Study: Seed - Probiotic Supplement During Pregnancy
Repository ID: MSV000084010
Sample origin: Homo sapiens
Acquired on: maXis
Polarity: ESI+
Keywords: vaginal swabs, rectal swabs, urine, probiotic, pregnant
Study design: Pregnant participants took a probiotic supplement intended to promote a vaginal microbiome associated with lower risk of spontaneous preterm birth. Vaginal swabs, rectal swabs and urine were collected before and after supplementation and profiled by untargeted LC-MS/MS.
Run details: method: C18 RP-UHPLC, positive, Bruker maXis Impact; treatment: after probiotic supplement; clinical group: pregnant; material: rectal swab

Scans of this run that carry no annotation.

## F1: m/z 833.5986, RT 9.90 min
msms <- data.frame(moz = c(99.0813, 115.0766, 117.0921, 157.1055, 157.1224, 175.1352, 186.1269, 233.1782, 331.2117, 389.2560, 445.2822, 447.2983, 505.3401, 506.3449, 563.3818, 564.3880, 621.4256, 622.4233, 679.4683, 737.5067, 738.5149, 795.5508),
  y = c(2593, 2463, 8066, 2829, 3000, 6288, 5014, 3254, 4079, 7900, 2206, 9999, 9013, 2236, 6376, 2378, 7450, 2761, 7309, 4257, 2448, 3960))

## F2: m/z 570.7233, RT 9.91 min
msms <- data.frame(moz = c(174.0742, 184.8905, 190.9030, 203.0965, 207.0219, 232.1151, 247.0470, 249.0645, 261.1097, 307.1107, 317.1696, 337.1042, 365.1442, 503.3293, 563.3829, 567.4042, 570.7222),
  y = c(355, 120, 160, 175, 86, 115, 122, 129, 99, 118, 109, 122, 102, 110, 124, 88, 9999))

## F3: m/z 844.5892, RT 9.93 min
msms <- data.frame(moz = c(843.5817, 844.0832, 844.5887),
  y = c(983, 926, 9999))

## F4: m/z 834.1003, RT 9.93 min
msms <- data.frame(moz = c(99.0814, 115.0770, 117.0924, 157.1058, 157.1238, 175.1347, 186.1263, 233.1770, 313.2019, 331.2133, 389.2545, 445.2817, 447.2965, 448.2996, 505.3401, 563.3822, 621.4235, 622.4290, 679.4651, 680.4724, 737.5098, 795.5524),
  y = c(3296, 3762, 9999, 3098, 3867, 7797, 3911, 3952, 2844, 3718, 9770, 2785, 9994, 2964, 9389, 9267, 8817, 2895, 7992, 2949, 6259, 4948))

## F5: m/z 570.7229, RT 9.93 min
msms <- data.frame(moz = c(115.0787, 174.0744, 175.0707, 203.0949, 204.0901, 232.1164, 247.0507, 249.0651, 307.1087, 337.1104, 363.1330, 365.1491, 389.2482, 423.1926, 447.2992, 481.2397, 505.3450, 539.2766, 563.3834, 567.9049, 569.1965, 570.7224),
  y = c(76, 171, 55, 65, 62, 64, 142, 235, 79, 57, 83, 136, 76, 77, 87, 80, 156, 59, 128, 56, 61, 9999))

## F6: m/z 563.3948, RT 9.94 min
msms <- data.frame(moz = c(81.0322, 117.0938, 175.1355, 313.2028, 331.2152, 371.2467, 380.2483, 387.2379, 389.2564, 400.2636, 409.2710, 409.7724, 429.2842, 438.2915, 438.7961, 445.2802, 447.2998, 448.3034, 467.3140, 467.8164, 496.3359, 505.3400),
  y = c(1878, 2790, 2442, 3510, 2197, 3386, 3955, 2119, 9999, 1987, 5307, 3144, 2053, 3564, 3020, 2154, 9311, 2514, 5043, 2929, 2910, 5292))

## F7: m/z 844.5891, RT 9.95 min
msms <- data.frame(moz = c(843.5820, 844.0826, 844.5886),
  y = c(1043, 995, 9999))

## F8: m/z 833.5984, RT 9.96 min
msms <- data.frame(moz = c(99.0816, 115.0767, 117.0925, 157.1045, 157.1241, 175.1347, 186.1259, 233.1772, 313.2019, 331.2123, 389.2549, 447.2967, 448.3011, 505.3400, 563.3824, 621.4244, 679.4669, 680.4692, 737.5092, 795.5515, 830.0676, 830.5689),
  y = c(2529, 3486, 8295, 2946, 3274, 6044, 3808, 3752, 2556, 3091, 7519, 9999, 2451, 9130, 7670, 7319, 7079, 2773, 6161, 4802, 3130, 2849))

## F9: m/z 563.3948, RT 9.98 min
msms <- data.frame(moz = c(115.0770, 117.0923, 175.1337, 186.1270, 255.1600, 313.2028, 331.2144, 351.2300, 371.2456, 380.2523, 380.7510, 389.2566, 409.2711, 409.7715, 438.2944, 438.7904, 447.2997, 448.3011, 467.3150, 467.8157, 496.3301, 505.3414),
  y = c(2488, 4270, 3713, 2390, 2802, 4980, 3606, 3994, 2512, 4587, 2614, 9999, 5800, 2920, 7104, 3056, 8964, 2497, 5263, 3037, 3523, 6230))

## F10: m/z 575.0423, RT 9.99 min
msms <- data.frame(moz = c(174.0748, 189.0099, 191.0238, 193.0193, 247.0508, 249.0657, 305.0923, 307.1068, 309.1045, 337.1094, 365.1536, 367.1458, 389.2627, 447.3029, 505.3434, 506.3444, 539.2734, 563.3848, 571.3913, 571.7249, 572.0563, 572.3913),
  y = c(1080, 807, 1111, 635, 1546, 1669, 614, 1126, 715, 1346, 1175, 724, 896, 1022, 1111, 816, 666, 1749, 2590, 9999, 4191, 1003))

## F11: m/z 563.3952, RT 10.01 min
msms <- data.frame(moz = c(117.0932, 175.1351, 233.1763, 255.1574, 313.2010, 331.2097, 342.2236, 351.2292, 371.2435, 380.2492, 380.7520, 387.2457, 389.2555, 390.2575, 409.2708, 409.7723, 429.2869, 438.2926, 447.2973, 467.3110, 496.3382, 505.3409),
  y = c(4621, 3672, 2102, 1869, 3559, 2320, 2066, 2184, 3169, 6601, 2356, 2077, 9999, 2153, 6996, 3530, 1935, 6591, 9789, 5375, 2834, 4296))

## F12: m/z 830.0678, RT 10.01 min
msms <- data.frame(moz = c(115.0767, 117.0922, 157.1045, 157.1236, 175.1351, 186.1256, 233.1769, 331.2124, 389.2546, 445.2828, 447.2975, 505.3412, 563.3813, 564.3856, 621.4238, 622.4286, 679.4672, 680.4691, 737.5087, 738.5115, 795.5500, 830.0656),
  y = c(1263, 2488, 1318, 1095, 2139, 1176, 1066, 1114, 3131, 973, 3372, 2507, 2764, 815, 2997, 900, 2282, 813, 2121, 920, 1541, 9999))

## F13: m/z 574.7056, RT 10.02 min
msms <- data.frame(moz = c(174.0715, 191.0206, 209.0334, 247.0528, 249.0623, 261.1170, 305.0949, 307.1078, 337.1086, 365.1458, 389.2542, 425.1908, 447.2986, 481.2341, 505.3406, 563.3835, 570.7247, 571.0538, 571.3899, 571.7242, 572.0560, 572.3983),
  y = c(395, 629, 373, 607, 809, 407, 370, 441, 633, 874, 370, 318, 715, 326, 749, 690, 397, 1180, 9999, 4863, 1056, 607))

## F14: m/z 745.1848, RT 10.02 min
msms <- data.frame(moz = c(175.1352, 184.0747, 185.0777, 337.1047, 365.1370, 371.2437, 380.7605, 438.7986, 447.2961, 605.5572, 725.5057, 726.1795, 737.5040, 742.5057, 743.0164, 743.5740, 745.1848),
  y = c(160, 2715, 347, 132, 131, 106, 120, 125, 120, 354, 127, 109, 123, 241, 220, 384, 9999))

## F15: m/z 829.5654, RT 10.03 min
msms <- data.frame(moz = c(99.0820, 115.0771, 117.0926, 157.1056, 175.1345, 233.1766, 313.2022, 331.2151, 389.2548, 447.2979, 505.3387, 506.3432, 561.3688, 563.3803, 564.3860, 621.4230, 679.4661, 680.4667, 737.5097, 738.5167, 795.5504, 829.5638),
  y = c(654, 673, 1797, 506, 870, 612, 550, 635, 1648, 1814, 1409, 439, 528, 1672, 446, 1472, 1390, 529, 1235, 440, 946, 9999))

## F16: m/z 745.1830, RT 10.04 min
msms <- data.frame(moz = c(117.0943, 157.1226, 184.0748, 185.0808, 281.0614, 337.1151, 359.0335, 505.3450, 605.5571, 621.4315, 725.5062, 742.5298, 743.5687, 745.1831),
  y = c(123, 143, 1393, 143, 101, 127, 108, 115, 277, 95, 106, 161, 427, 9999))

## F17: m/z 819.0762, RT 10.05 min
msms <- data.frame(moz = c(87.0453, 99.0809, 101.0972, 108.0874, 115.0759, 117.0924, 137.1076, 157.1249, 175.1344, 200.1218, 233.1773, 341.1986, 417.2519, 425.3195, 447.2957, 475.2913, 533.3351, 591.3780, 649.4208, 815.5681, 816.0645, 816.5659),
  y = c(5766, 3025, 1723, 6337, 5571, 9999, 1887, 4648, 6293, 1442, 4096, 1476, 2883, 1256, 1194, 2968, 1887, 1859, 1684, 2264, 3183, 1588))

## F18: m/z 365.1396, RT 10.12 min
msms <- data.frame(moz = c(105.0352, 243.0995, 365.1393),
  y = c(544, 1042, 9999))

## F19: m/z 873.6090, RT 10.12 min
msms <- data.frame(moz = c(621.4308, 871.5943, 873.6088),
  y = c(54, 71, 9999))

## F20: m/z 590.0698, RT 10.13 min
msms <- data.frame(moz = c(115.0779, 117.0915, 174.0721, 175.0734, 175.1335, 191.0225, 203.0949, 247.0478, 249.0671, 365.1457, 389.2505, 411.3685, 423.1957, 424.1962, 447.2915, 481.2340, 505.3367, 540.2816, 563.3786, 587.4181, 590.0690),
  y = c(56, 56, 140, 77, 57, 74, 169, 105, 89, 62, 52, 52, 67, 60, 55, 62, 93, 64, 160, 50, 9999))

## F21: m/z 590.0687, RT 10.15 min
msms <- data.frame(moz = c(115.0765, 174.0744, 175.0732, 193.0171, 203.0950, 209.0349, 232.1134, 247.0487, 249.0690, 251.0602, 365.1488, 389.2575, 447.2937, 505.3459, 590.0688),
  y = c(72, 71, 80, 62, 111, 51, 79, 75, 53, 81, 84, 82, 73, 106, 9999))

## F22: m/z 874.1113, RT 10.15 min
msms <- data.frame(moz = c(871.5923, 872.0826, 872.6022, 874.1110),
  y = c(83, 61, 1240, 9999))

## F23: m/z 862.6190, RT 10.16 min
msms <- data.frame(moz = c(115.0766, 117.0922, 157.1048, 157.1235, 175.1350, 186.1264, 233.1780, 331.2125, 389.2548, 447.2976, 503.3250, 505.3403, 563.3816, 619.4092, 621.4235, 622.4275, 679.4645, 737.5100, 795.5504, 853.5916, 859.0870, 859.5897),
  y = c(3955, 9486, 3952, 4455, 7421, 4035, 4621, 3442, 9018, 9999, 3142, 9652, 7836, 2925, 8681, 3110, 8300, 5937, 5722, 3581, 4938, 3479))

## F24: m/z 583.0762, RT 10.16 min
msms <- data.frame(moz = c(117.0924, 175.1352, 313.2004, 331.2140, 351.2292, 371.2442, 380.2507, 380.7523, 387.2397, 389.2545, 390.2580, 409.2708, 409.7733, 438.2924, 438.7892, 447.2973, 448.2980, 467.3139, 496.3372, 496.8374, 505.3416, 563.3819),
  y = c(5756, 3928, 3059, 3508, 3257, 2737, 7265, 2732, 3325, 9652, 2617, 9452, 4201, 6381, 4226, 9999, 3132, 5615, 5644, 2815, 4726, 3022))

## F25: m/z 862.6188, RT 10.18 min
msms <- data.frame(moz = c(115.0767, 117.0922, 157.1052, 157.1235, 175.1342, 186.1258, 233.1767, 389.2539, 447.2964, 505.3399, 506.3417, 563.3819, 621.4236, 622.4305, 679.4658, 680.4694, 737.5063, 738.5104, 795.5494, 853.5928, 859.0878, 859.5890),
  y = c(3186, 7856, 4492, 4096, 6288, 4494, 4240, 7875, 9999, 9066, 2929, 8173, 7524, 2622, 8476, 3425, 6528, 3134, 5258, 3596, 6410, 4445))

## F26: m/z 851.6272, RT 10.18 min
msms <- data.frame(moz = c(87.0449, 99.0816, 101.0977, 108.0870, 115.0766, 117.0922, 118.0954, 137.1079, 157.1237, 159.1396, 166.1304, 175.1346, 176.1397, 231.1628, 233.1769, 251.1863, 291.2191, 309.2307, 349.2627, 367.2742, 425.3155, 483.3576),
  y = c(3432, 2685, 1064, 6528, 4492, 9999, 628, 2907, 3833, 1100, 1833, 9247, 652, 536, 4345, 550, 999, 626, 789, 1234, 933, 563))

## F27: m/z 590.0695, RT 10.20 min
msms <- data.frame(moz = c(174.0714, 191.0251, 203.0952, 232.1160, 247.0501, 249.0660, 305.0940, 307.1080, 389.2548, 447.3017, 481.2371, 505.3414, 563.3834, 590.0690),
  y = c(166, 67, 84, 76, 92, 102, 69, 58, 57, 74, 78, 51, 59, 9999))

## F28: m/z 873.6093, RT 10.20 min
msms <- data.frame(moz = c(872.6028, 873.1034, 873.6090),
  y = c(790, 785, 9999))

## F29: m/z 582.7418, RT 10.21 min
msms <- data.frame(moz = c(117.0919, 175.1354, 313.2031, 331.2115, 342.2253, 351.2285, 371.2453, 380.2496, 380.7510, 389.2544, 409.2708, 409.7716, 438.2904, 438.7928, 447.2958, 448.3008, 467.3135, 467.8137, 496.3329, 505.3388, 525.3555, 563.3777),
  y = c(4226, 3237, 3991, 3437, 2671, 2722, 3091, 5805, 2944, 9999, 7402, 3625, 6772, 3913, 8891, 2956, 5815, 2932, 4460, 4514, 2431, 2453))

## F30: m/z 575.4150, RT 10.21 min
msms <- data.frame(moz = c(81.0325, 87.0452, 99.0815, 108.0868, 115.0765, 117.0923, 137.1075, 157.1236, 166.1290, 175.1346, 233.1771, 313.2032, 331.2126, 371.2438, 389.2550, 390.2593, 429.2860, 447.2972, 505.3364, 506.3412, 563.3844, 575.4158),
  y = c(2135, 6801, 5000, 8319, 4851, 9892, 3134, 5590, 2154, 6669, 4255, 2135, 2807, 1819, 7021, 2230, 2103, 9999, 6186, 1783, 6122, 2479))

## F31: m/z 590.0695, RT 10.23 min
msms <- data.frame(moz = c(155.0805, 174.0747, 175.0718, 189.0068, 191.0235, 203.0932, 232.1148, 247.0493, 249.0658, 307.1055, 365.1468, 389.2583, 447.2961, 505.3398, 539.2757, 563.3799, 590.0690),
  y = c(53, 131, 67, 65, 84, 101, 58, 85, 108, 60, 96, 89, 105, 64, 51, 70, 9999))

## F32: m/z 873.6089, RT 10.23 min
msms <- data.frame(moz = c(872.5998, 873.1046, 873.6088),
  y = c(595, 552, 9999))

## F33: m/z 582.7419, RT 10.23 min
msms <- data.frame(moz = c(117.0929, 175.1345, 313.2007, 331.2127, 342.2217, 351.2271, 371.2434, 380.2497, 380.7508, 389.2562, 409.2704, 409.7722, 438.2914, 438.7930, 447.2963, 448.3014, 467.3105, 467.8148, 496.3332, 496.8333, 505.3380, 563.3804),
  y = c(4704, 2512, 3059, 2846, 2783, 3974, 2968, 6196, 3442, 8266, 7651, 2541, 6616, 2447, 9999, 2578, 5107, 2934, 4033, 2129, 3930, 2363))

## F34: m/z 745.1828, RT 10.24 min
msms <- data.frame(moz = c(117.0927, 117.9623, 157.1056, 157.1256, 184.0755, 186.1273, 197.1186, 232.1189, 244.1735, 281.0576, 337.1096, 380.2473, 438.7955, 496.8321, 516.3464, 621.4279, 679.4680, 737.4933, 743.5933, 745.1831),
  y = c(70, 67, 57, 75, 563, 73, 59, 61, 54, 53, 172, 134, 58, 53, 68, 62, 124, 81, 64, 9999))

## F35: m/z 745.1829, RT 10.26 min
msms <- data.frame(moz = c(184.0745, 190.9057, 203.0942, 233.1126, 337.1058, 365.1376, 380.2539, 389.2558, 438.2874, 447.2939, 467.3163, 505.3382, 563.3915, 605.5551, 621.4118, 679.4675, 689.1419, 699.4706, 737.5038, 743.5954, 745.1844),
  y = c(408, 68, 68, 73, 128, 65, 83, 59, 97, 81, 58, 68, 78, 68, 97, 55, 55, 61, 73, 82, 9999))

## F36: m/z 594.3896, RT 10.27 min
msms <- data.frame(moz = c(174.0746, 175.0694, 175.1344, 191.0224, 193.0156, 203.0944, 247.0513, 249.0657, 307.1075, 365.1490, 367.1495, 389.2526, 447.2968, 481.2366, 505.3377, 539.2729, 563.3781, 590.4061, 590.7417, 591.0717, 591.4078, 591.7414),
  y = c(1114, 680, 666, 1254, 620, 683, 1337, 2315, 1798, 1005, 637, 972, 1671, 693, 965, 597, 1240, 1271, 3235, 9999, 5004, 1194))

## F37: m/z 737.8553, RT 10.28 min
msms <- data.frame(moz = c(117.0924, 157.1046, 175.1344, 351.2255, 380.2504, 380.7489, 389.2547, 409.2706, 409.7733, 438.2896, 438.7925, 447.2953, 467.3132, 467.8141, 496.3325, 496.8376, 505.3354, 525.3530, 525.8593, 554.3767, 554.8785, 583.3967),
  y = c(4321, 2868, 3127, 2798, 7143, 3098, 6376, 7216, 2951, 7651, 3127, 4689, 9999, 4292, 9135, 3606, 3078, 6137, 3056, 3818, 2981, 3244))

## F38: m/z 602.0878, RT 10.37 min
msms <- data.frame(moz = c(117.0922, 186.1267, 313.2024, 331.2118, 351.2269, 371.2460, 380.2481, 380.7486, 389.2564, 409.2717, 409.7711, 438.2891, 438.7943, 445.2843, 447.2990, 467.3153, 496.3326, 505.3424, 525.3531, 563.3775, 599.3978, 599.7377),
  y = c(7314, 4157, 3798, 3886, 4592, 3012, 6464, 2995, 7226, 7753, 4423, 8017, 2988, 3076, 9999, 5600, 3491, 3786, 3105, 3440, 3056, 2915))

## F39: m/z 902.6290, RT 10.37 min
msms <- data.frame(moz = c(117.0934, 175.1328, 389.2565, 447.2922, 795.5479, 902.6281),
  y = c(57, 56, 92, 58, 62, 9999))

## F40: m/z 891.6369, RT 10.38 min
msms <- data.frame(moz = c(99.0812, 115.0761, 117.0922, 157.1228, 175.1344, 186.1254, 233.1774, 387.2379, 389.2550, 447.2956, 505.3380, 563.3788, 621.4244, 679.4657, 737.5076, 795.5480, 796.5486, 853.5901, 887.6025, 888.1083, 888.6063, 889.1087),
  y = c(3396, 4624, 8319, 3296, 6806, 4921, 3442, 3061, 5693, 7797, 6738, 5234, 6830, 7416, 7187, 6259, 2739, 3132, 4362, 9999, 5351, 2878))

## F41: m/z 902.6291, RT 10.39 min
msms <- data.frame(moz = c(99.0814, 563.3800, 679.4656, 901.1199, 902.6281),
  y = c(53, 53, 56, 68, 9999))

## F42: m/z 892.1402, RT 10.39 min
msms <- data.frame(moz = c(99.0817, 115.0762, 117.0919, 157.1050, 157.1233, 175.1346, 186.1253, 233.1769, 389.2546, 445.2810, 447.2953, 503.3221, 505.3375, 563.3810, 621.4213, 679.4649, 737.5101, 795.5483, 853.5946, 888.1073, 888.6089, 889.1127),
  y = c(3569, 4738, 9433, 4763, 4467, 7538, 5634, 3608, 8656, 3549, 9999, 4052, 8676, 8056, 7704, 9423, 7431, 5497, 5317, 3491, 4807, 3488))

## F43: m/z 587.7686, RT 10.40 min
msms <- data.frame(moz = c(79.0665, 87.0452, 97.0670, 99.0812, 101.0603, 108.0867, 115.0761, 116.0777, 117.0919, 118.0948, 137.1060, 157.1239, 158.1266, 175.1345, 176.1427, 178.1302, 217.1232, 233.1756, 291.2207, 337.1100, 558.0182, 586.0559),
  y = c(1326, 6303, 1130, 3657, 581, 751, 3972, 882, 9999, 1156, 509, 4331, 764, 5112, 555, 496, 522, 1542, 536, 522, 3913, 1025))

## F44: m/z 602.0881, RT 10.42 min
msms <- data.frame(moz = c(117.0922, 157.1046, 175.1340, 186.1254, 313.2004, 331.2119, 351.2273, 371.2424, 380.2484, 380.7495, 389.2539, 409.2697, 409.7717, 438.2917, 438.7904, 447.2960, 467.3102, 467.8156, 496.3306, 505.3375, 525.3533, 599.7311),
  y = c(4184, 2517, 4004, 2710, 2907, 3120, 4296, 3574, 5141, 2512, 8139, 8031, 3086, 7475, 2912, 9999, 6220, 3318, 3877, 3615, 2376, 2529))

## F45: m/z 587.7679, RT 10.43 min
msms <- data.frame(moz = c(79.0687, 87.0454, 99.0818, 101.0962, 108.0867, 115.0766, 116.0811, 117.0922, 118.0951, 157.1237, 158.1265, 159.1399, 175.1340, 176.1367, 233.1757, 234.1795, 291.2259, 367.2701, 425.3139, 475.9997, 558.0193, 586.0505),
  y = c(608, 4143, 2517, 1129, 1877, 2097, 416, 9999, 576, 3271, 540, 480, 5434, 657, 2162, 476, 484, 476, 536, 757, 2074, 1409))

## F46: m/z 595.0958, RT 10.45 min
msms <- data.frame(moz = c(81.0324, 87.0451, 99.0815, 108.0868, 115.0764, 117.0916, 137.1075, 157.1240, 166.1290, 175.1339, 233.1752, 331.2118, 371.2431, 389.2537, 390.2552, 429.2848, 447.2961, 448.2974, 505.3368, 506.3379, 563.3804, 564.3796),
  y = c(2143, 5654, 4292, 9525, 3811, 9999, 5478, 5707, 2414, 6137, 3296, 2983, 1680, 6855, 2130, 1943, 8310, 1789, 6572, 1869, 5263, 1553))

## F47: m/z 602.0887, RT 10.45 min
msms <- data.frame(moz = c(117.0920, 175.1339, 186.1260, 313.2007, 331.2125, 351.2270, 371.2437, 380.2479, 380.7503, 389.2539, 409.2695, 409.7717, 438.2900, 438.7915, 447.2974, 467.3123, 467.8133, 496.3315, 496.8312, 505.3383, 525.3553, 563.3783),
  y = c(5727, 3908, 3166, 3859, 3205, 5659, 4309, 7450, 2968, 8612, 9867, 4558, 7455, 4106, 9999, 7406, 3247, 4924, 3051, 4519, 2402, 2724))

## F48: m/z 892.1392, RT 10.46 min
msms <- data.frame(moz = c(99.0811, 115.0765, 117.0920, 157.1045, 157.1230, 175.1344, 186.1254, 233.1774, 331.2126, 389.2527, 447.2958, 505.3387, 563.3791, 621.4222, 679.4632, 680.4689, 737.5076, 738.5098, 795.5463, 796.5537, 853.5916, 888.6055),
  y = c(3095, 3396, 9999, 3401, 3784, 6699, 4641, 5068, 2956, 8217, 9535, 8373, 7524, 7231, 8295, 3125, 7343, 2810, 5541, 2693, 4211, 3652))

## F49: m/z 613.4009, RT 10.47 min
msms <- data.frame(moz = c(174.0743, 191.0219, 249.0648, 307.1075, 365.1490, 389.2550, 447.2959, 505.3430, 563.3837, 609.4150, 609.7495, 610.0834, 610.4186, 610.7533, 611.0829),
  y = c(245, 290, 420, 437, 239, 216, 364, 329, 346, 452, 3755, 9999, 5488, 1953, 550))

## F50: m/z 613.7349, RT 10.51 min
msms <- data.frame(moz = c(117.0916, 174.0712, 191.0223, 203.0935, 209.0322, 247.0483, 249.0613, 305.0914, 365.1472, 423.1935, 447.2956, 481.2333, 505.3362, 539.2808, 563.3837, 597.3188, 609.7500, 610.0847, 610.3486, 610.4188, 610.7548, 611.0858),
  y = c(503, 1183, 754, 481, 605, 895, 885, 710, 691, 508, 1148, 485, 698, 485, 839, 509, 1023, 5331, 1120, 9999, 4426, 1534))

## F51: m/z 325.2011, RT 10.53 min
msms <- data.frame(moz = c(115.9657, 116.9738, 117.9621, 126.9685, 174.8630, 192.8752, 202.8692, 204.8661, 210.8867, 215.8915, 216.8929, 217.8858, 220.8705, 228.8922, 230.8679, 233.9019, 238.8795, 243.8860, 244.8884, 245.8824, 261.8942, 263.8947),
  y = c(2593, 1501, 1109, 2320, 1183, 3901, 3054, 1405, 2810, 9999, 1957, 2138, 4248, 1126, 4477, 5541, 2502, 5966, 1274, 1052, 2849, 1484))

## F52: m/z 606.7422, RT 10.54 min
msms <- data.frame(moz = c(87.0457, 117.0924, 117.9597, 174.0741, 175.0698, 175.1349, 203.0934, 204.0949, 232.1160, 233.1173, 249.0639, 261.1339, 290.1588, 328.1839, 365.1378, 366.1410, 389.2576, 447.3012, 481.2269, 505.3407, 539.2890, 604.4199),
  y = c(2636, 3918, 2636, 9242, 4726, 5746, 9999, 4956, 5537, 2600, 6606, 3391, 2846, 2934, 5590, 2707, 2741, 3901, 3884, 2812, 2900, 2829))

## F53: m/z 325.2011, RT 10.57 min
msms <- data.frame(moz = c(115.9648, 116.9722, 117.9604, 126.9682, 128.9627, 192.8752, 202.8702, 210.8851, 215.8903, 216.8911, 217.8863, 220.8694, 230.8676, 231.8676, 232.8598, 233.9022, 235.9006, 238.8808, 243.8842, 244.8880, 245.8814, 261.8979),
  y = c(2778, 1931, 1005, 2197, 958, 2522, 1821, 2203, 9999, 2103, 2261, 5454, 6401, 984, 1062, 6835, 1460, 2176, 6703, 2025, 1251, 2522))

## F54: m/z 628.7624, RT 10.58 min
msms <- data.frame(moz = c(115.0773, 115.9655, 117.9612, 149.0464, 174.0748, 175.1335, 203.0933, 223.0693, 232.1161, 249.0581, 250.8656, 307.1092, 355.0685, 365.1459, 389.2595, 438.2876, 447.2960, 467.8181, 505.3476, 621.4193, 626.0427, 628.7621),
  y = c(84, 75, 95, 75, 180, 117, 197, 92, 74, 108, 79, 88, 76, 82, 97, 95, 99, 74, 117, 146, 120, 9999))

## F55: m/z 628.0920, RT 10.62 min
msms <- data.frame(moz = c(117.0915, 174.0731, 191.0212, 203.0941, 232.1132, 247.0493, 249.0663, 261.1365, 355.0704, 365.1497, 371.2443, 389.2503, 409.2716, 438.7960, 447.2950, 505.3372, 539.2747, 563.3817, 597.3206, 621.4243, 625.0412, 628.0898),
  y = c(431, 793, 300, 359, 485, 355, 614, 312, 306, 411, 311, 545, 710, 282, 864, 483, 391, 363, 370, 456, 774, 9999))

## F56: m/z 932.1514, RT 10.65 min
msms <- data.frame(moz = c(117.0919, 175.1366, 389.2558, 447.2960, 505.3331, 563.3817, 621.4145, 853.5917, 930.6401, 932.1509),
  y = c(96, 60, 64, 60, 69, 61, 93, 65, 956, 9999))

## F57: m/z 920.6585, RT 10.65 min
msms <- data.frame(moz = c(115.0761, 117.0916, 157.1038, 157.1240, 175.1342, 186.1252, 215.1452, 233.1775, 389.2528, 447.2952, 505.3377, 563.3810, 621.4211, 679.4661, 737.5043, 795.5481, 853.5900, 911.6324, 916.6251, 917.1288, 917.6316, 918.1314),
  y = c(2966, 5810, 3776, 4870, 6332, 4282, 2812, 2983, 5292, 9545, 6552, 4863, 6913, 7524, 7245, 6059, 3291, 4101, 4958, 9999, 8832, 3032))

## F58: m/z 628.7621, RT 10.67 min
msms <- data.frame(moz = c(155.0803, 174.0729, 175.0727, 203.0937, 232.1162, 233.1125, 247.0476, 249.0652, 261.1364, 365.1516, 380.2494, 389.2503, 409.2682, 423.1931, 447.2977, 505.3350, 563.3804, 621.4210, 628.7621),
  y = c(62, 121, 56, 110, 103, 57, 63, 102, 58, 64, 56, 96, 69, 69, 110, 89, 74, 89, 9999))

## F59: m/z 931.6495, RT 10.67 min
msms <- data.frame(moz = c(117.0929, 215.1482, 505.3383, 563.3809, 621.4243, 679.4603, 737.5081, 795.5433, 931.6495),
  y = c(85, 57, 52, 56, 58, 82, 90, 64, 9999))

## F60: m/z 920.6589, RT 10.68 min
msms <- data.frame(moz = c(115.0765, 117.0915, 157.1047, 157.1228, 175.1341, 186.1252, 233.1767, 389.2546, 447.2940, 505.3375, 563.3826, 564.3820, 621.4197, 679.4628, 680.4694, 737.5065, 795.5471, 853.5900, 911.6259, 916.6261, 917.1304, 917.6312),
  y = c(3357, 7924, 5048, 5063, 7441, 5288, 4367, 5942, 9042, 9999, 8471, 2885, 7128, 8583, 2990, 7939, 5317, 4753, 2942, 3486, 8256, 5322))

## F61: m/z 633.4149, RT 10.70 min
msms <- data.frame(moz = c(174.0732, 189.0068, 191.0221, 203.0942, 247.0501, 249.0642, 305.0898, 307.1100, 365.1463, 423.1902, 447.2936, 481.2342, 505.3378, 539.2753, 563.3799, 621.4235, 629.4315, 629.7656, 630.0999, 630.4329, 630.7673, 633.4203),
  y = c(1955, 1103, 1367, 1138, 2113, 2470, 1330, 1715, 1589, 1249, 1390, 997, 2151, 1073, 2282, 2053, 1907, 7880, 9999, 4575, 1284, 934))

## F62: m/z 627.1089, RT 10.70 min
msms <- data.frame(moz = c(117.0925, 174.0734, 175.0713, 203.0961, 204.0924, 232.1163, 233.1116, 249.0647, 261.1349, 389.2531, 409.2710, 438.2895, 447.2946, 467.3096, 467.8127, 481.2326, 505.3356, 542.0154, 563.3820, 621.4182, 624.0365, 625.0399),
  y = c(878, 1658, 673, 1576, 601, 1162, 566, 1180, 1266, 884, 887, 613, 1036, 711, 575, 578, 733, 848, 748, 760, 9999, 1081))

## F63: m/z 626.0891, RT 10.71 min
msms <- data.frame(moz = c(174.0728, 203.0950, 232.1144, 389.2527, 477.9924, 478.9951, 540.0082, 541.0107, 542.0114, 559.0222, 622.0316, 623.0353, 624.0366),
  y = c(320, 229, 229, 222, 215, 407, 334, 1095, 240, 442, 832, 9999, 2276))
